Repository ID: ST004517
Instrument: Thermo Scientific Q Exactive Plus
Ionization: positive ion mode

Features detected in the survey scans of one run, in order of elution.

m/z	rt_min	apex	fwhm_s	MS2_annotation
318.300	12.03	3.8e8	3
334.295	12.03	3.9e6	2	C18H40NO4+
290.269	12.05	4.1e7	3	C16H36NO3+
522.341	12.06	4.1e6	3
362.326	12.07	4.8e7	4
186.221	12.07	2.4e7	3	C12H28N+
406.352	12.07	9.2e6	3
288.253	12.07	5.0e6	2
272.258	12.12	2.4e7	3	C16H34NO2+
110.020	12.14	2.3e7	9
113.963	12.14	1.1e7	11
244.263	12.14	1.1e7	4	C15H34NO+
98.512	12.16	2.5e7	13
357.278	12.18	2.7e7	2
375.289	12.18	1.0e7	2
288.289	12.20	2.9e7	4
461.143	12.20	4.2e6	3	C23H25O10+
371.257	12.22	9.7e6	3	C24H35O3+
815.565	12.22	6.5e6	2
424.305	12.22	5.6e6	3
373.273	12.23	5.6e8	3
817.580	12.23	5.1e8	3	C48H81O10+
355.262	12.23	2.8e8	3
834.607	12.23	1.7e8	3	C48H84NO10+
426.320	12.23	1.4e8	4
391.283	12.23	7.2e7	3
90.841	12.23	2.4e7	2
468.331	12.23	1.3e7	3
90.952	12.23	1.2e7	2
871.499	12.23	1.1e7	3
90.839	12.23	9.9e6	3
839.563	12.23	9.4e6	4	C48H80NaO10+
799.570	12.23	8.6e6	3	C48H79O9+
92.733	12.23	8.0e6	3
640.397	12.23	5.7e6	3
92.844	12.23	4.2e6	3
98.512	12.24	1.6e7	5
463.213	12.24	3.9e6	5
288.289	12.28	4.3e7	4
387.179	12.29	6.6e6	4
404.206	12.29	6.6e6	4	C22H30NO6+
357.278	12.32	2.1e8	3
375.289	12.32	2.4e7	3
339.268	12.32	8.1e6	3
431.276	12.32	4.7e6	3
801.585	12.32	4.2e6	3
98.512	12.33	2.8e7	7
316.284	12.35	2.7e7	3
558.420	12.35	4.2e6	7
113.963	12.37	1.7e7	14
595.143	12.39	3.8e6	3
110.020	12.40	3.6e7	13
593.332	12.40	1.3e7	3
453.335	12.41	5.9e6	2	C30H45O3+
391.284	12.42	2.0e7	3	C24H39O4+
98.512	12.45	3.7e7	8
89.507	12.45	5.6e6	14
358.295	12.45	5.2e6	2	CAR 13:0, C20H39NO4 [M+H]+
110.020	12.49	3.5e7	3
415.211	12.49	9.1e6	3
432.237	12.49	4.8e6	3
298.274	12.52	7.3e6	3
318.300	12.53	9.0e6	3
302.305	12.54	1.1e7	3
98.512	12.55	3.9e7	5
113.963	12.55	1.8e7	6
154.990	12.58	1.5e7	51
288.289	12.58	8.1e6	4
357.278	12.59	1.2e7	3
391.284	12.61	6.5e7	3
373.273	12.61	2.3e7	3
264.132	12.61	7.4e6	4
781.560	12.61	6.6e6	2	C48H77O8+
355.263	12.61	5.1e6	3
798.586	12.61	4.7e6	2
255.126	12.61	4.5e6	3
408.310	12.61	4.5e6	2	C24H42NO4+
99.512	12.67	4.4e6	28
300.289	12.69	4.5e7	3
113.963	12.69	1.8e7	19
282.279	12.69	9.1e6	3
89.507	12.69	6.1e6	15
316.320	12.70	2.0e7	4
415.210	12.72	3.4e8	3
432.237	12.72	2.0e8	3
846.440	12.72	6.1e7	3
119.085	12.72	2.7e7	2
851.395	12.72	1.4e7	3
437.192	12.72	1.3e7	5
281.138	12.72	1.3e7	3	C15H21O5+
135.080	12.72	1.1e7	2
442.170	12.72	1.1e7	3
235.069	12.72	1.0e7	4
255.582	12.72	7.3e6	4
299.148	12.72	6.7e6	3	C15H23O6+
616.461	12.72	6.3e6	6
483.320	12.72	6.2e6	3	Otilonium, C29H43N2O4 [M]+
528.373	12.72	4.8e6	5
397.200	12.72	4.1e6	3	C24H29O5+
110.020	12.80	4.2e7	23
302.305	12.80	1.2e7	3
111.020	12.80	1.1e7	75
112.018	12.80	4.3e6	25
304.299	12.81	4.1e7	3	C21H38N+
89.506	12.81	6.4e6	14
182.985	12.89	7.1e6	96
113.963	12.90	1.4e7	10
345.096	12.90	5.0e6	3	Quercetin 3',4',7-trimethyl ether, C18H16O7 [M+H]+
244.227	12.90	3.8e6	4	N-lauroylethanolamine, C14H29NO2 [M+H]+
98.512	12.92	3.3e7	4
300.289	12.92	8.4e6	3
112.018	12.93	4.2e6	13
277.179	12.93	3.9e6	2	C17H25O3+
110.020	12.96	4.1e7	9
385.342	12.96	5.3e6	3	C22H44N2O3 [M+H]+
144.982	12.96	4.2e6	49
114.091	12.97	6.2e6	13
330.336	12.97	3.9e6	4	C20H44NO2+
626.185	12.98	1.2e7	3	C31H32NO13+
631.140	12.98	1.2e7	4
609.159	12.98	1.0e7	3	C31H29O13+
440.276	12.98	5.2e6	3
357.278	13.00	3.3e8	3
785.590	13.00	7.2e7	3	C48H81O8+
375.288	13.00	3.4e7	3
339.268	13.00	1.3e7	3
674.503	13.00	6.3e6	5	C33H68O12 [M+NH4]+
488.244	13.00	6.1e6	4
419.351	13.02	5.0e6	3	C27H47O3+
401.340	13.02	4.0e6	2	C27H45O2+
98.512	13.05	2.7e7	5
373.273	13.10	8.0e6	3
110.020	13.13	3.3e7	6
400.341	13.13	1.1e7	3	C23H46NO4+
354.284	13.15	4.0e6	6	C17H40NO6+
332.331	13.17	2.7e7	4
200.201	13.17	1.6e7	3
114.091	13.17	5.7e6	5
144.982	13.18	4.2e6	9
112.018	13.18	3.8e6	36
297.232	13.19	3.9e6	3	N-(1-Methylheptyl)-N'-phenyl-1,4-benzenediamine, C20H28N2 [M+H]+
426.357	13.21	5.7e6	3	C25H48NO4+
383.330	13.21	5.5e6	3
315.086	13.21	4.0e6	3
468.368	13.23	1.1e7	4
415.320	13.23	8.0e6	3	C27H43O3+
276.159	13.26	4.0e6	3	C16H22NO3+
454.292	13.30	1.2e7	3
496.339	13.34	1.8e7	3
638.186	13.35	4.5e6	2
303.232	13.38	5.6e6	3
594.160	13.44	8.7e6	2
704.514	13.49	7.8e6	3
258.242	13.51	1.2e7	8	C15H32NO2+
366.285	13.51	4.5e6	4	C18H40NO6+
410.311	13.51	4.4e6	4
660.488	13.52	1.5e7	3
616.462	13.53	2.6e7	3	C30H66NO11+
113.963	13.53	5.6e6	5
572.436	13.55	5.7e7	3
528.409	13.56	1.1e8	4
511.383	13.56	5.7e6	4	C26H55O9+
484.383	13.57	2.2e8	4
467.357	13.57	1.2e7	4	C24H51O8+
533.364	13.57	5.5e6	3
440.357	13.59	2.8e8	4
308.279	13.59	3.4e7	4
423.330	13.59	2.1e7	3
445.312	13.59	2.1e7	4
291.252	13.59	1.9e7	4
489.338	13.59	1.1e7	3
151.096	13.59	4.4e6	5
396.331	13.60	3.3e8	3
352.305	13.60	1.6e8	3
335.278	13.60	5.8e7	3
401.286	13.60	4.6e7	3
379.304	13.60	4.3e7	3	C20H43O6+
357.260	13.60	2.1e7	3
313.234	13.60	8.8e6	4
456.334	13.60	5.6e6	3
113.963	13.60	4.7e6	20
790.586	13.60	4.4e6	5
322.273	13.61	9.7e6	3
434.321	13.61	8.5e6	4
806.582	13.64	5.3e6	3
356.279	13.65	1.5e7	3	C20H38NO4+
400.305	13.65	1.1e7	3
361.234	13.65	4.7e6	3
444.331	13.65	4.5e6	3
762.555	13.66	8.7e6	3
718.529	13.69	1.7e7	3
674.503	13.72	3.8e7	3
630.477	13.74	7.9e7	3
144.982	13.76	4.3e6	91
586.451	13.77	1.5e8	3
591.406	13.77	7.8e6	3
569.425	13.77	7.3e6	3
214.216	13.78	4.5e6	4	C13H28NO+
542.425	13.80	2.5e8	3
547.380	13.80	1.4e7	3
